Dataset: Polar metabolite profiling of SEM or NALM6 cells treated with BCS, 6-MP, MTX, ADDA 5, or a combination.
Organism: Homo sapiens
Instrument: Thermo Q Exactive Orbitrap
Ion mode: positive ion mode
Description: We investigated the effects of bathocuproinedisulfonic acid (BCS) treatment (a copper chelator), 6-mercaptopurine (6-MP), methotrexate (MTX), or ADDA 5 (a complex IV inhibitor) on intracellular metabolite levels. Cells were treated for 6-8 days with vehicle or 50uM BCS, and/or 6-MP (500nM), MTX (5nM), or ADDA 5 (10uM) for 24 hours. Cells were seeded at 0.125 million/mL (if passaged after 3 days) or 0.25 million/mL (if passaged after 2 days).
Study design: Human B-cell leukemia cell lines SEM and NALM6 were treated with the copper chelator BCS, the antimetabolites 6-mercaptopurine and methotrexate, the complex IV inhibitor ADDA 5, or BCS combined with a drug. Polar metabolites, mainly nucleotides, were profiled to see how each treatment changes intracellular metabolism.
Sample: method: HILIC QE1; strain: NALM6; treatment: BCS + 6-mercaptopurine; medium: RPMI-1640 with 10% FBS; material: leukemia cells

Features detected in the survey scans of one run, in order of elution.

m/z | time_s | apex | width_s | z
430.108 | 576 | 2.8e5 | 52 | -
444.379 | 576 | 2.4e5 | 28 | -
306.082 | 576 | 2.4e5 | 47 | -
280.066 | 576 | 2.3e5 | 21 | -
295.077 | 576 | 2.3e5 | 15 | -
377.082 | 576 | 2.2e5 | 15 | -
386.162 | 576 | 2.1e5 | 29 | -
182.165 | 576 | 1.6e5 | 117 | -
310.076 | 576 | 1.5e5 | 74 | -
220.092 | 576 | 1.5e5 | 18 | -
210.196 | 576 | 1.5e5 | 96 | -
370.167 | 576 | 1.4e5 | 45 | -
332.108 | 576 | 1.4e5 | 18 | -
286.139 | 576 | 1.2e5 | 66 | -
390.102 | 576 | 1.2e5 | 44 | -
314.134 | 576 | 1.2e5 | 63 | -
212.102 | 576 | 1.1e5 | 62 | -
260.185 | 576 | 1.0e5 | 10 | -
435.124 | 576 | 1.0e5 | 16 | -
262.056 | 576 | 1.0e5 | 23 | -
663.452 | 576 | 1.0e5 | 16 | -
412.098 | 576 | 9.5e4 | 40 | -
467.114 | 576 | 9.1e4 | 21 | -
412.389 | 576 | 9.0e4 | 28 | -
290.268 | 576 | 8.8e4 | 45 | -
481.129 | 576 | 8.8e4 | 26 | -
136.112 | 576 | 8.7e4 | 83 | -
115.123 | 576 | 8.6e4 | 36 | -
393.290 | 576 | 8.5e4 | 11 | -
407.129 | 576 | 8.3e4 | 18 | -
212.212 | 576 | 8.0e4 | 34 | -
402.114 | 576 | 7.8e4 | 24 | -
330.093 | 576 | 7.6e4 | 19 | -
90.091 | 576 | 7.6e4 | 76 | -
102.091 | 576 | 7.4e4 | 26 | -
135.055 | 576 | 7.0e4 | 10 | -
161.071 | 576 | 6.5e4 | 42 | -
386.080 | 578 | 1.5e5 | 19 | -
228.232 | 578 | 7.9e4 | 153 | -
380.118 | 578 | 5.2e4 | 13 | -
144.138 | 580 | 1.1e5 | 92 | -
394.097 | 580 | 7.8e4 | 42 | -
495.108 | 581 | 5.9e4 | 10 | -
338.071 | 583 | 2.1e5 | 65 | -
325.064 | 583 | 1.1e5 | 29 | -
392.129 | 583 | 7.9e4 | 21 | -
150.997 | 583 | 7.8e4 | 16 | -
436.222 | 583 | 7.6e4 | 36 | -
188.055 | 583 | 6.8e4 | 19 | -
176.139 | 583 | 6.1e4 | 13 | -
447.067 | 584 | 3.4e5 | 15 | -
324.059 | 584 | 2.5e5 | 15 | -
279.082 | 584 | 1.1e5 | 36 | -
152.070 | 584 | 6.6e4 | 75 | -
489.084 | 586 | 6.8e5 | 18 | 1
329.061 | 586 | 6.1e5 | 19 | 1
484.129 | 586 | 4.1e5 | 19 | -
346.087 | 586 | 3.9e5 | 50 | -
385.027 | 586 | 3.1e5 | 16 | -
206.113 | 586 | 2.8e5 | 26 | -
230.027 | 586 | 2.4e5 | 57 | -
228.050 | 586 | 2.3e5 | 19 | -
467.101 | 586 | 1.3e5 | 16 | -
447.135 | 586 | 1.3e5 | 36 | -
478.062 | 586 | 1.2e5 | 8 | -
391.036 | 586 | 1.1e5 | 15 | -
449.090 | 586 | 9.4e4 | 11 | -
311.050 | 586 | 9.0e4 | 13 | -
250.055 | 586 | 8.3e4 | 13 | -
389.129 | 586 | 7.8e4 | 11 | -
466.131 | 586 | 7.7e4 | 21 | -
479.114 | 586 | 6.7e4 | 13 | -
223.071 | 586 | 5.7e4 | 19 | -
313.029 | 586 | 5.3e4 | 10 | -
205.082 | 588 | 7.7e4 | 21 | -
181.990 | 588 | 6.1e4 | 24 | -
203.062 | 589 | 9.0e4 | 89 | -
147.091 | 589 | 6.6e4 | 29 | -
143.081 | 589 | 6.3e4 | 13 | -
213.159 | 589 | 5.5e4 | 26 | -
342.092 | 591 | 1.3e5 | 28 | -
210.039 | 591 | 7.6e4 | 13 | -
393.103 | 591 | 6.8e4 | 11 | -
182.092 | 591 | 6.1e4 | 11 | -
322.076 | 593 | 7.6e5 | 29 | 1
362.069 | 593 | 4.2e5 | 15 | -
222.060 | 593 | 9.6e4 | 19 | -
160.108 | 593 | 7.4e4 | 40 | -
72.081 | 593 | 6.4e4 | 21 | -
231.117 | 593 | 5.4e4 | 10 | -
318.093 | 594 | 3.7e5 | 28 | -
350.089 | 594 | 1.0e5 | 28 | -
503.230 | 594 | 6.5e4 | 21 | -
420.318 | 594 | 6.3e4 | 13 | -
161.055 | 594 | 6.3e4 | 16 | -
433.330 | 594 | 6.3e4 | 127 | -
202.108 | 594 | 6.2e4 | 8 | -
273.037 | 596 | 1.4e5 | 21 | -
139.086 | 596 | 1.0e5 | 78 | -
164.081 | 596 | 6.4e4 | 13 | -
